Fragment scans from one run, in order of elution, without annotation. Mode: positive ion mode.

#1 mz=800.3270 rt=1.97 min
strong (>30%): 280.0967
medium (5-30%): 540.2119 540.7117 410.1558 281.0993 345.0760 541.2146 283.1046
weak (<5%): 363.0851 410.6556

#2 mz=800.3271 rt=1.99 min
strong (>30%): 280.0968
medium (5-30%): 540.2110 540.7150 281.0990 410.1537 283.1057 541.2161 345.0749
weak (<5%): 410.6556 363.0860

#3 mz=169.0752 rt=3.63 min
strong (>30%): 169.0753
medium (5-30%): 115.0536

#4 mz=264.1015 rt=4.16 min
strong (>30%): 219.0929 151.0448 91.0541 136.0062 138.0557

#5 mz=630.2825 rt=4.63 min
strong (>30%): 264.1022
medium (5-30%): 386.1620 386.6639 265.1039

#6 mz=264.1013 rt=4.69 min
strong (>30%): 264.1013 182.0487 120.0804
medium (5-30%): 91.0536 160.0520 134.0452 154.0714

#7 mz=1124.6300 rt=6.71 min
strong (>30%): 1124.6335 926.4985
medium (5-30%): 583.3228 927.4984 344.1818 455.2628 781.4636 584.3279 928.4963 342.1823 782.4653
weak (<5%): 472.2418

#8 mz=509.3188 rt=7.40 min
strong (>30%): 282.1667
medium (5-30%): 250.1405 283.1695
weak (<5%): 251.1445

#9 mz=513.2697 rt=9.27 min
strong (>30%): 291.1449
medium (5-30%): 123.0666 292.1484 513.2707 223.1329
weak (<5%): 261.0975 275.1135 245.1026 258.1106 230.1156

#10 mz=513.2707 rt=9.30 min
strong (>30%): 291.1443
medium (5-30%): 123.0664 513.2697 292.1472 223.1344 261.0982 275.1153
weak (<5%): 230.1164

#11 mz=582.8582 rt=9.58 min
strong (>30%): 395.2311 582.8555 404.2379 395.7333
medium (5-30%): 404.7387 396.2352 405.2407
weak (<5%): 376.2578 397.2284

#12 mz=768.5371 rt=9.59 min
strong (>30%): 398.2397 376.2581
medium (5-30%): 393.2845 377.2614 395.2315 582.8556
weak (<5%): 394.2863 404.2378

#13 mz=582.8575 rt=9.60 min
strong (>30%): 395.2327 582.8584 395.7335 404.2387
medium (5-30%): 404.7409 396.2372 376.2613
weak (<5%): 405.2428 396.7336

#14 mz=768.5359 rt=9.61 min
strong (>30%): 398.2409 376.2589
medium (5-30%): 393.2859 377.2623 395.2330
weak (<5%): 394.2869 582.8572

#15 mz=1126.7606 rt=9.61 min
strong (>30%): 376.2590
medium (5-30%): 751.5096 377.2618 752.5109
weak (<5%): 753.5166

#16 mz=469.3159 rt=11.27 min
strong (>30%): 469.3158
medium (5-30%): 439.2704 453.2848 323.1852 411.2755 310.1764

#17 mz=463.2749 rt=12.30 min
strong (>30%): 243.1328
medium (5-30%): 244.1367 463.2749 181.1583

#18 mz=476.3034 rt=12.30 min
strong (>30%): 237.1157 255.1264 435.2762 273.1362
medium (5-30%): 453.2887 436.2808 238.1183 256.1310 454.2930 274.1405 291.1471 71.9508

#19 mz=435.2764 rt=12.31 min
strong (>30%): 237.1160 255.1267 273.1365 435.2775
medium (5-30%): 238.1194 291.1475 256.1312 274.1398 71.9518 120.0801

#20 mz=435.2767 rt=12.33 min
strong (>30%): 237.1160 255.1271 273.1381 435.2776
medium (5-30%): 238.1200 291.1491 256.1306 274.1399
weak (<5%): 71.9520

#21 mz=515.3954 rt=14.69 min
strong (>30%): 350.2580 231.1433 350.7598 515.3967
medium (5-30%): 112.0282 223.0489 295.1940 387.2429 131.0016 313.2049 351.2607 331.2160 85.1012 240.1494
weak (<5%): 388.2450 313.2731 95.0854 296.1984 71.0855 405.2536 359.2639

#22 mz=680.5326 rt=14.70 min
strong (>30%): 353.2661 350.2581
medium (5-30%): 515.3960 350.7596 354.2697 515.8982 231.1432 351.2611 516.3996

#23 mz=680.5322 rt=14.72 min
strong (>30%): 353.2654 350.2573
medium (5-30%): 350.7591 515.3948 354.2689 515.8969 231.1425 351.2607
weak (<5%): 516.3988

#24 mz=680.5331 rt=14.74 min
strong (>30%): 353.2652 350.2574
medium (5-30%): 515.3950 350.7590 354.2690 515.8964 231.1424 516.3980
weak (<5%): 351.2605

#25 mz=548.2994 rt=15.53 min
strong (>30%): 119.0854
medium (5-30%): 531.2751 263.1284 133.0647 120.0889
weak (<5%): 397.1974 532.2776 135.0811 111.0437

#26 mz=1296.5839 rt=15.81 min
strong (>30%): 659.2866 1296.5857 660.2901
medium (5-30%): 977.9370 977.4353 1293.5863 1293.0758 1294.0870 637.3049 661.2940 978.4358 1294.5811
weak (<5%): 638.3073 974.9406 978.9388 975.4512

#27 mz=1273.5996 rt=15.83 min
strong (>30%): 637.3044 1273.5992 638.3082
medium (5-30%): 581.2421 639.3100
weak (<5%): 582.2447

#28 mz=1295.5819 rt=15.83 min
strong (>30%): 659.2867 1295.5824 660.2896
medium (5-30%): 977.9366 1293.5894 637.3036 977.4355 1293.0828 978.4378 661.2928 638.3057
weak (<5%): 975.4543 974.9523 1292.5767

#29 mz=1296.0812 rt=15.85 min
strong (>30%): 659.2863 660.2899
medium (5-30%): 1296.0836 977.9358 977.4332 978.4363 661.2927 637.3051 1293.5923
weak (<5%): 978.9388 659.7874 638.3085 1293.0890 1294.1016

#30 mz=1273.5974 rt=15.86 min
strong (>30%): 637.3049 1273.5996 638.3087
medium (5-30%): 581.2431 639.3105
weak (<5%): 582.2441

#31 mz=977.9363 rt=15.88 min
strong (>30%): 659.2863 977.9346 660.2895
medium (5-30%): 661.2927 637.3063
weak (<5%): 974.9521 931.4872

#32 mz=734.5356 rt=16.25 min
strong (>30%): 381.2979 557.4426
medium (5-30%): 378.2895 245.1584 557.9447 378.7909 734.5317 254.1643 415.2721 593.5131 323.2246
weak (<5%): 223.0500 558.4464 95.0856

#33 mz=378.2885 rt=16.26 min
strong (>30%): 378.2896 131.0013 323.2260
medium (5-30%): 341.2355 341.3025 267.2695 112.0272 359.2481

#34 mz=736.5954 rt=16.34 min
strong (>30%): 381.2969 378.2886
medium (5-30%): 557.4419 378.7905 382.3008 557.9437
weak (<5%): 379.2914 245.1583 558.4444

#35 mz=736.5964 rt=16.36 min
strong (>30%): 381.2975
medium (5-30%): 378.2903 382.3022 557.4428 557.9427 378.7926
weak (<5%): 558.4472 734.5342 379.2922 245.1597

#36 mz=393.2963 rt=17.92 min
strong (>30%): 393.2954
medium (5-30%): 149.0219

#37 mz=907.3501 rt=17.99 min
strong (>30%): 907.3467
weak (<5%): 119.0857

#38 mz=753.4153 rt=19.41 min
strong (>30%): 753.4219
medium (5-30%): 120.9667 101.0714
weak (<5%): 164.0091 119.0857

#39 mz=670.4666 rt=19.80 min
strong (>30%): 105.0703 653.4444
medium (5-30%): 654.4448 106.0738 119.0868 129.0558 111.0455
weak (<5%): 119.0502

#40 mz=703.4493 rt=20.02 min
strong (>30%): 703.4567
medium (5-30%): 563.5087

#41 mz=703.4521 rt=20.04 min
strong (>30%): 703.4576
medium (5-30%): 563.5060

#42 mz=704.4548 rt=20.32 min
strong (>30%): 704.4611
medium (5-30%): 563.5030

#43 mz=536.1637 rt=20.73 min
strong (>30%): 281.0518 299.0622 147.0654 149.0451 73.0470
medium (5-30%): 503.1091 282.0522 519.1411 536.1670 326.9673 221.0852 300.0634 344.9781 504.1107 283.0482 207.0330 415.0376 520.1400 341.0187 148.0660 505.1068 225.0429

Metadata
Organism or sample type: Burkholderia
Acquired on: impact
Medium: LB
Time: 48 h
Strain: Burkholderia multivorans CF-2
Extract: ethyl acetate
Dataset: Burkholderia trimethoprim LB
